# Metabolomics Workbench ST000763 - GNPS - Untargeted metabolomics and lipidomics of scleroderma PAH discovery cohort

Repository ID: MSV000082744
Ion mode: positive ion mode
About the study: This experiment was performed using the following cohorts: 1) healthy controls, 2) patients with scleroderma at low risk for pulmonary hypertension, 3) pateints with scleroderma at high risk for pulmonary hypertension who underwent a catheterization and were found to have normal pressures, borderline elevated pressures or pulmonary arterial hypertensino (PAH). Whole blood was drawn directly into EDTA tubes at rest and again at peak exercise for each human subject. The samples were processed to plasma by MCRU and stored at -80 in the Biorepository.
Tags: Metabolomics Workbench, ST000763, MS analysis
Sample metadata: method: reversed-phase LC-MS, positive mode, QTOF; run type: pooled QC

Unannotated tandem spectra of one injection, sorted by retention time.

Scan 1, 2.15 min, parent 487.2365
133.040: 1 / 149.037: 1 / 151.051: 5 / 217.098: 12 / 235.108: 25 /
281.070: 19 / 431.172: 2 / 469.224: 1 / 487.236: 100

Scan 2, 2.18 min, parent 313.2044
91.056: 16 / 149.023: 21 / 205.089: 5 / 295.194: 100

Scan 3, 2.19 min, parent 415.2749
295.195: 100 / 355.217: 17 / 355.252: 5

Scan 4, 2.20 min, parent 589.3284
59.064: 28 / 531.273: 2 / 587.452: 2 / 589.326: 100

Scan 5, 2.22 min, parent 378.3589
89.061: 2 / 100.116: 5 / 151.095: 13 / 195.127: 4 / 196.127: 2 /
201.048: 3 / 212.098: 2 / 257.969: 3 / 279.094: 38 / 295.192: 9 /
296.197: 26 / 318.209: 3 / 337.225: 3 / 378.359: 100

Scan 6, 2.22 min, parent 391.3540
59.063: 27 / 149.023: 91 / 167.034: 16 / 261.148: 4 / 279.159: 7 /
391.355: 100

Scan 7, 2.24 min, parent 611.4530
279.232: 5 / 280.237: 4 / 295.195: 98 / 355.223: 7 / 524.373: 12 /
551.433: 100 / 558.459: 12 / 576.472: 25 / 594.482: 23

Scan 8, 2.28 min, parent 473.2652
59.064: 16 / 211.069: 1 / 295.190: 6 / 295.204: 4 / 353.153: 7 /
368.265: 1 / 371.174: 1 / 386.228: 1 / 413.266: 1 / 415.168: 1 /
456.327: 3 / 473.266: 100

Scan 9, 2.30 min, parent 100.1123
53.042: 4 / 55.058: 100 / 83.088: 80 / 100.115: 74

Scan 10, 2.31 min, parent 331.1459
91.056: 6 / 98.984: 10 / 149.023: 6 / 150.029: 6 / 205.100: 9 /
220.126: 66 / 225.069: 10 / 235.149: 67 / 236.121: 12 / 251.141: 10 /
252.993: 7 / 313.136: 7 / 314.147: 19 / 331.147: 100

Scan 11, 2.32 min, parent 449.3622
59.063: 5 / 100.111: 3 / 153.095: 2 / 245.188: 3 / 293.175: 2 /
329.198: 3 / 345.216: 3 / 346.305: 2 / 366.184: 2 / 389.224: 7 /
391.369: 4 / 404.254: 2 / 431.337: 5 / 449.365: 100

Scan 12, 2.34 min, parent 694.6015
83.087: 1 / 100.113: 13 / 184.072: 1 / 279.229: 1 / 577.484: 1 /
579.533: 12 / 595.487: 1 / 633.441: 1 / 634.441: 7 / 636.422: 1 /
694.597: 100

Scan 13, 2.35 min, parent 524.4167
86.098: 7 / 104.108: 28 / 125.000: 10 / 166.063: 4 / 184.073: 90 /
198.089: 5 / 258.111: 7 / 341.307: 15 / 447.289: 6 / 506.362: 100 /
522.702: 8

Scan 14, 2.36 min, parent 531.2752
119.086: 42 / 133.065: 9 / 235.148: 4 / 243.103: 2 / 263.129: 6 /
279.122: 2 / 307.119: 4 / 397.202: 9 / 411.180: 8 / 471.304: 2 /
472.312: 11 / 531.276: 100

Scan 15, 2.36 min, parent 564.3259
100.114: 3 / 220.125: 4 / 223.148: 3 / 235.149: 23 / 237.166: 4 /
331.147: 25 / 422.791: 4 / 423.294: 3 / 465.216: 4 / 465.235: 2 /
505.265: 5 / 529.426: 6 / 547.442: 5 / 564.327: 100

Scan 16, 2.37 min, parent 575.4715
100.113: 4 / 279.231: 4 / 323.267: 4 / 434.279: 5 / 461.373: 4 /
487.279: 4 / 515.339: 7 / 539.444: 9 / 540.292: 4 / 546.337: 4 /
546.364: 8 / 557.459: 33 / 558.274: 6 / 575.467: 100

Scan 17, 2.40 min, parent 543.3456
104.107: 7 / 240.100: 1 / 316.946: 1 / 329.209: 2 / 341.307: 3 /
447.218: 1 / 459.221: 5 / 503.243: 1 / 506.288: 4 / 506.361: 12 /
513.809: 6 / 526.429: 1 / 541.614: 1 / 543.345: 100

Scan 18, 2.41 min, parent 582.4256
184.075: 10 / 506.361: 7 / 524.373: 100 / 582.425: 13

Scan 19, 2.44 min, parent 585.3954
219.174: 46 / 220.178: 52 / 221.181: 24 / 527.380: 5 / 568.355: 2 /
568.453: 10 / 585.391: 100

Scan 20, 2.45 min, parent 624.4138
59.063: 17 / 104.108: 2 / 184.072: 5 / 507.368: 2 / 524.373: 16 /
525.374: 37 / 562.319: 7 / 564.320: 1 / 624.415: 100

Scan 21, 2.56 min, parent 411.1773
101.109: 4 / 105.075: 4 / 133.065: 100 / 195.123: 6 / 197.130: 12 /
277.115: 7 / 309.212: 5 / 310.220: 47 / 351.235: 5 / 353.226: 8 /
394.345: 17 / 394.363: 8

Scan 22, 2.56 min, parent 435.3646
88.114: 11 / 89.062: 14 / 127.090: 9 / 133.085: 10 / 165.030: 11 /
183.041: 9 / 228.998: 11 / 229.011: 12 / 239.149: 34 / 352.189: 24 /
399.333: 8 / 417.334: 28 / 417.362: 23 / 435.369: 100

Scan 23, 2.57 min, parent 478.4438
88.074: 4 / 88.113: 78 / 100.115: 5 / 317.201: 9 / 352.221: 3 /
418.195: 7 / 425.340: 6 / 443.330: 6 / 443.341: 4 / 478.448: 100

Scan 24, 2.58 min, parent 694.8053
59.063: 20 / 100.113: 29 / 279.231: 4 / 393.080: 4 / 525.160: 5 /
579.533: 87 / 581.248: 38 / 637.304: 100 / 654.314: 6 / 654.343: 8 /
656.280: 39 / 686.291: 39 / 686.790: 8 / 694.804: 78

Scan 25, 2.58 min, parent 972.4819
581.244: 16 / 637.307: 100 / 654.334: 36 / 972.482: 28

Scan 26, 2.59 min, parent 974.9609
581.241: 15 / 637.306: 100 / 638.309: 12 / 639.314: 10 / 640.320: 6 /
654.331: 19 / 655.336: 4 / 659.286: 73 / 974.962: 81

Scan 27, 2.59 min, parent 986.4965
581.239: 13 / 637.306: 100 / 654.332: 21 / 682.362: 94 / 986.498: 34

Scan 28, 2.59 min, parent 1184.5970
397.202: 6 / 531.275: 100 / 548.300: 13 / 637.307: 7 / 1184.601: 43

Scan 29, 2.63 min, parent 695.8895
59.063: 10 / 100.112: 6 / 525.177: 6 / 581.241: 27 / 582.248: 18 /
637.304: 100 / 638.308: 75 / 654.333: 30 / 655.336: 24

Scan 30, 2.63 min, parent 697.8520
525.180: 10 / 581.241: 38 / 582.245: 10 / 637.305: 100 / 638.308: 40 /
659.286: 49 / 697.849: 10

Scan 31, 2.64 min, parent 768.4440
132.138: 39 / 613.274: 2 / 660.289: 2 / 669.331: 13 / 768.436: 100

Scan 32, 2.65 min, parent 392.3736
84.084: 1 / 149.024: 13 / 150.027: 7 / 151.097: 11 / 167.035: 3 /
196.127: 2 / 271.936: 1 / 309.162: 3 / 309.210: 1 / 347.309: 3 /
350.239: 1 / 357.296: 2 / 375.306: 1 / 392.372: 100

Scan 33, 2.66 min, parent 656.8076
527.181: 5 / 581.242: 22 / 582.250: 10 / 583.249: 31 / 637.307: 67 /
638.313: 4 / 639.313: 100 / 640.317: 8 / 654.331: 13 / 656.809: 24

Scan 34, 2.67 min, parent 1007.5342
353.334: 12 / 369.298: 95 / 370.301: 100 / 371.305: 38 / 637.302: 38 /
638.312: 12 / 654.342: 18 / 655.334: 10 / 659.280: 8 / 736.292: 8 /
737.278: 32 / 901.409: 8 / 947.512: 56 / 947.646: 16

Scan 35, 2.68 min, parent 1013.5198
100.112: 6 / 377.307: 6 / 377.347: 10 / 637.304: 90 / 654.336: 27 /
654.365: 5 / 659.274: 8 / 659.301: 21 / 736.410: 100 / 893.277: 6 /
893.300: 8 / 953.522: 10 / 974.950: 9 / 1013.533: 72

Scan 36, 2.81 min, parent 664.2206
184.074: 7 / 344.303: 3 / 346.306: 1 / 442.290: 1 / 552.253: 4 /
554.252: 4 / 565.252: 1 / 604.252: 1 / 664.219: 100

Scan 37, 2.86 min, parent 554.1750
207.033: 8 / 223.064: 24 / 267.001: 19 / 281.052: 20 / 297.083: 5 /
355.070: 69 / 371.102: 100 / 519.139: 5 / 537.150: 9 / 554.176: 27

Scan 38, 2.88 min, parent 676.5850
100.113: 17 / 102.128: 2 / 184.073: 11 / 498.146: 2 / 557.155: 4 /
559.474: 3 / 577.487: 4 / 613.405: 3 / 616.179: 44 / 616.429: 5 /
676.584: 100

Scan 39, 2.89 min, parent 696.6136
59.063: 1 / 83.088: 1 / 100.113: 14 / 184.075: 1 / 263.233: 1 /
281.248: 2 / 299.259: 1 / 317.268: 1 / 355.216: 1 / 356.218: 1 /
581.540: 3 / 636.461: 5 / 696.614: 100

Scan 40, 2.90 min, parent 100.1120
53.043: 5 / 55.057: 100 / 83.087: 71 / 100.114: 66

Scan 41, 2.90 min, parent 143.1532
59.062: 16 / 60.045: 6 / 84.082: 11 / 101.035: 2 / 101.065: 1 /
101.109: 25 / 102.091: 11 / 143.154: 100

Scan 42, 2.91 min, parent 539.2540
107.049: 2 / 131.085: 3 / 159.080: 24 / 175.016: 9 / 184.074: 4 /
185.072: 3 / 231.080: 6 / 253.126: 4 / 357.059: 3 / 373.096: 5 /
483.162: 4 / 483.198: 8 / 522.422: 10 / 539.255: 100

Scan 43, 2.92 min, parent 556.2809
159.081: 12 / 223.064: 17 / 225.062: 13 / 268.997: 14 / 283.050: 14 /
355.072: 23 / 356.071: 15 / 357.068: 73 / 371.102: 35 / 372.102: 26 /
373.100: 100 / 539.146: 16 / 539.257: 78 / 556.274: 13

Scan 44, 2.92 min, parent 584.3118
100.114: 6 / 133.082: 7 / 159.081: 22 / 175.012: 8 / 357.073: 8 /
371.099: 10 / 372.103: 11 / 373.097: 19 / 483.193: 15 / 539.254: 90 /
549.440: 13 / 549.476: 8 / 567.474: 11 / 584.316: 100

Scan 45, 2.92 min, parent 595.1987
59.064: 22 / 164.918: 2 / 280.233: 2 / 533.159: 2 / 541.455: 2 /
542.459: 5 / 559.475: 4 / 560.455: 2 / 560.483: 13 / 577.473: 3 /
578.457: 2 / 578.481: 7 / 578.505: 3 / 595.203: 100

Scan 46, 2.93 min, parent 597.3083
59.063: 14 / 269.130: 4 / 281.249: 18 / 317.271: 9 / 455.138: 13 /
537.292: 18 / 544.476: 9 / 561.477: 8 / 562.496: 30 / 579.473: 10 /
579.509: 11 / 580.495: 6 / 580.517: 3 / 597.310: 100

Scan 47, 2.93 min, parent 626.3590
88.077: 3 / 88.113: 15 / 167.069: 3 / 355.071: 1 / 433.371: 26 /
539.256: 3 / 539.279: 1 / 565.434: 2 / 566.202: 1 / 566.374: 3 /
591.181: 2 / 609.400: 21 / 609.451: 1 / 626.363: 100

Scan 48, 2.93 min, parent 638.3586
100.113: 35 / 101.116: 5 / 159.084: 2 / 373.101: 1 / 526.185: 3 /
527.009: 4 / 539.257: 9 / 543.053: 3 / 553.253: 5 / 581.220: 2 /
582.252: 9 / 621.320: 2 / 638.364: 100

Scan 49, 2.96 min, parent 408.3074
81.020: 9 / 149.024: 55 / 150.087: 9 / 195.124: 25 / 221.176: 51 /
250.177: 83 / 266.171: 32 / 279.161: 11 / 362.306: 16 / 391.286: 42 /
391.325: 8 / 391.345: 18 / 406.293: 19 / 408.313: 100

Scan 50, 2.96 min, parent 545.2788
183.041: 14 / 229.003: 34 / 379.109: 10 / 435.170: 100 / 545.280: 41

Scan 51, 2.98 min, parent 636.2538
83.086: 1 / 100.113: 27 / 184.073: 3 / 355.225: 3 / 356.225: 2 /
384.953: 3 / 446.961: 3 / 463.005: 3 / 463.013: 2 / 525.020: 5 /
541.035: 1 / 541.051: 5 / 554.253: 8 / 636.255: 100

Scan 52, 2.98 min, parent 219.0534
54.987: 6 / 98.976: 100 / 158.996: 24 / 159.035: 31 / 203.145: 5

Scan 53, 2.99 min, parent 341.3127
59.064: 73 / 84.081: 9 / 85.067: 15 / 127.091: 10 / 165.070: 12 /
167.086: 10 / 182.086: 11 / 228.093: 10 / 229.045: 25 / 254.186: 11 /
296.296: 19 / 311.306: 14 / 323.241: 21 / 341.309: 100

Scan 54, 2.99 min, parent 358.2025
165.073: 4 / 228.092: 6 / 256.965: 30 / 265.060: 4 / 313.142: 6 /
341.094: 100 / 358.205: 31

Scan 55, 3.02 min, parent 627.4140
219.174: 100 / 434.379: 7 / 610.404: 22 / 627.411: 80

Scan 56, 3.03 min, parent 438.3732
88.111: 3 / 89.061: 9 / 100.114: 13 / 133.087: 18 / 169.027: 15 /
239.148: 52 / 252.119: 4 / 256.956: 4 / 337.262: 5 / 403.358: 25 /
420.392: 6 / 421.273: 23 / 421.353: 45 / 438.379: 100

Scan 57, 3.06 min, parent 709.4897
100.112: 6 / 184.074: 4 / 323.225: 13 / 324.228: 9 / 365.323: 4 /
607.488: 8 / 608.503: 40 / 649.428: 4 / 649.514: 2 / 651.375: 5 /
668.506: 3 / 673.403: 5 / 674.505: 3 / 709.482: 100

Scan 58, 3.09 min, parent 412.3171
100.112: 23 / 275.257: 8 / 351.304: 21 / 352.312: 100 / 394.366: 7 /
395.311: 5

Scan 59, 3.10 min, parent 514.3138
100.114: 11 / 119.086: 3 / 135.062: 4 / 153.090: 3 / 197.082: 3 /
341.020: 2 / 376.304: 3 / 403.031: 16 / 415.215: 16 / 419.073: 2 /
454.235: 2 / 458.126: 2 / 497.101: 4 / 514.317: 100

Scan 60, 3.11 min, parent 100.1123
53.043: 5 / 55.058: 100 / 83.088: 76 / 100.114: 68

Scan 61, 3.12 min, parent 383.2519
323.226: 100 / 383.254: 34

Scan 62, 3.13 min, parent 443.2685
309.209: 34 / 323.226: 100 / 383.245: 28 / 443.265: 46

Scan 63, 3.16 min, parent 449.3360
59.064: 21 / 104.993: 10 / 243.019: 11 / 315.227: 8 / 361.090: 5 /
367.283: 100 / 389.259: 36 / 414.334: 5 / 431.379: 7 / 432.338: 8

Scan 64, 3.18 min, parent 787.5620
309.210: 13 / 383.246: 6 / 443.263: 100 / 503.200: 5 / 653.502: 7 /
667.520: 10 / 727.539: 25 / 787.556: 94

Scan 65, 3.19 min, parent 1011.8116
309.211: 4 / 667.516: 83 / 727.537: 11 / 1011.811: 100

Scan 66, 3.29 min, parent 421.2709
113.000: 23 / 169.025: 100 / 198.956: 5 / 257.004: 17 / 300.992: 10 /
310.049: 5 / 320.127: 5 / 326.043: 8 / 334.304: 5 / 338.964: 8 /
361.074: 9 / 386.336: 38 / 403.359: 16 / 404.342: 17

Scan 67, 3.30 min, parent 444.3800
59.064: 39 / 100.113: 4 / 297.245: 2 / 323.231: 9 / 324.231: 7 /
361.183: 3 / 399.251: 7 / 427.239: 4 / 427.301: 3 / 427.327: 3 /
427.373: 5 / 444.380: 100

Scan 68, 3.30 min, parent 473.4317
59.064: 35 / 88.075: 32 / 88.114: 100 / 100.113: 4 / 353.238: 16 /
413.263: 55 / 414.268: 5 / 428.320: 6 / 473.426: 90

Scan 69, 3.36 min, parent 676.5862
100.112: 18 / 184.078: 2 / 286.312: 7 / 435.357: 2 / 557.160: 5 /
559.472: 4 / 577.475: 2 / 598.408: 2 / 616.177: 39 / 616.418: 2 /
616.446: 3 / 676.588: 100

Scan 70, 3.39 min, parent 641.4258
219.174: 100 / 582.384: 4 / 624.399: 11 / 641.430: 90

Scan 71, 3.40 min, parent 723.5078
59.062: 2 / 100.113: 10 / 557.286: 2 / 663.140: 1 / 663.216: 3 /
663.303: 1 / 663.378: 1 / 663.456: 1 / 723.506: 100

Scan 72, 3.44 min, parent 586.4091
100.114: 17 / 119.086: 15 / 135.082: 8 / 203.143: 7 / 273.255: 7 /
289.249: 12 / 353.209: 23 / 523.475: 14 / 526.251: 6 / 526.284: 6 /
569.326: 21 / 569.381: 100 / 569.436: 6 / 569.494: 9

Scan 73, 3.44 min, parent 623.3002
59.064: 9 / 88.116: 2 / 100.114: 1 / 406.376: 1 / 481.218: 1 /
545.276: 2 / 563.219: 4 / 563.235: 2 / 623.302: 100

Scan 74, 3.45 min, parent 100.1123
53.041: 4 / 55.058: 100 / 83.088: 79 / 100.114: 69

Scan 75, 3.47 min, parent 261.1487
98.976: 100 / 99.981: 40 / 140.003: 25 / 141.002: 17 / 141.040: 27 /
158.995: 19 / 159.035: 18 / 160.003: 27 / 160.034: 34 / 200.066: 27 /
201.028: 25 / 201.069: 12 / 243.147: 13 / 261.149: 22

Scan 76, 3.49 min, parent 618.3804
88.076: 2 / 88.114: 21 / 397.205: 2 / 425.322: 1 / 454.219: 1 /
531.276: 10 / 618.377: 100

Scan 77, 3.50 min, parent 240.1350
84.082: 4 / 85.041: 20 / 127.087: 51 / 138.974: 3 / 149.026: 3 /
151.092: 4 / 180.979: 5 / 195.120: 3 / 198.083: 7 / 198.123: 5 /
198.152: 3 / 199.136: 4 / 223.153: 3 / 240.134: 100

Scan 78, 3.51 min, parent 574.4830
277.214: 18 / 279.232: 18 / 333.272: 5 / 373.312: 7 / 455.355: 6 /
473.367: 15 / 475.384: 8 / 521.429: 5 / 539.432: 10 / 557.458: 98 /
574.476: 100

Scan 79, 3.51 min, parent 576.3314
119.087: 27 / 133.065: 7 / 235.148: 9 / 263.133: 5 / 307.111: 4 /
397.200: 18 / 411.182: 7 / 531.275: 100 / 541.468: 6 / 559.293: 5 /
559.462: 12 / 559.480: 11 / 576.330: 97

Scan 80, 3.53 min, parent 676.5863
100.112: 16 / 184.071: 2 / 286.311: 4 / 557.161: 2 / 559.475: 2 /
576.329: 3 / 577.488: 2 / 616.178: 38 / 616.369: 3 / 616.440: 6 /
617.175: 2 / 676.587: 100

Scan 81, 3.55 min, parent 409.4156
100.113: 38 / 149.023: 92 / 150.027: 43 / 167.033: 13 / 168.039: 7 /
279.155: 4 / 280.162: 8 / 349.249: 6 / 392.287: 100 / 409.413: 22

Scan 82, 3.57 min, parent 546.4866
83.084: 3 / 100.113: 47 / 409.401: 4 / 428.353: 2 / 429.366: 12 /
447.378: 9 / 463.255: 2 / 487.269: 5 / 487.290: 3 / 511.406: 2 /
512.351: 10 / 529.363: 5 / 529.445: 3 / 546.488: 100

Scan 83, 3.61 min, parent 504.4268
88.113: 7 / 100.110: 6 / 133.063: 6 / 165.095: 10 / 187.148: 9 /
353.201: 5 / 428.366: 100 / 446.374: 66 / 487.291: 8

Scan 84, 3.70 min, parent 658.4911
100.112: 3 / 133.064: 1 / 133.087: 2 / 177.090: 22 / 459.253: 1 /
459.273: 3 / 559.303: 2 / 597.417: 2 / 598.419: 4 / 598.435: 2 /
641.416: 1 / 641.467: 1 / 658.489: 100

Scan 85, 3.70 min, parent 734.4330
100.112: 5 / 184.077: 2 / 219.174: 1 / 523.190: 2 / 523.213: 1 /
579.274: 1 / 616.181: 12 / 635.324: 23 / 674.179: 1 / 674.216: 2 /
674.235: 1 / 734.429: 100

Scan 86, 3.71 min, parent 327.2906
88.111: 17 / 98.985: 100 / 100.114: 21 / 152.061: 29 / 168.060: 23 /
174.991: 64 / 215.023: 28 / 233.034: 18 / 250.998: 85 / 251.050: 22 /
309.058: 17 / 310.175: 19 / 310.239: 17 / 310.319: 25

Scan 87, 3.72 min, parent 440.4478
74.098: 4 / 88.117: 12 / 100.111: 10 / 153.128: 4 / 180.982: 5 /
191.182: 3 / 379.342: 4 / 395.379: 6 / 405.376: 27 / 423.268: 6 /
423.333: 3 / 423.345: 15 / 423.382: 42 / 440.443: 100

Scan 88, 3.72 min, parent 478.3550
88.076: 13 / 88.113: 100

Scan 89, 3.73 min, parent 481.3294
100.115: 4 / 327.289: 100 / 413.278: 5 / 421.265: 16 / 428.368: 4 /
446.356: 8 / 463.324: 13 / 463.406: 14 / 464.391: 4 / 481.331: 27

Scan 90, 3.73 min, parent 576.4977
100.112: 5 / 217.122: 5 / 279.231: 31 / 523.458: 7 / 531.277: 5 /
541.464: 18 / 559.472: 100 / 576.494: 87

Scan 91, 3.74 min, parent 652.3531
100.111: 4 / 353.187: 4 / 479.008: 4 / 523.191: 10 / 592.360: 10 /
635.325: 100 / 635.390: 17 / 652.353: 75
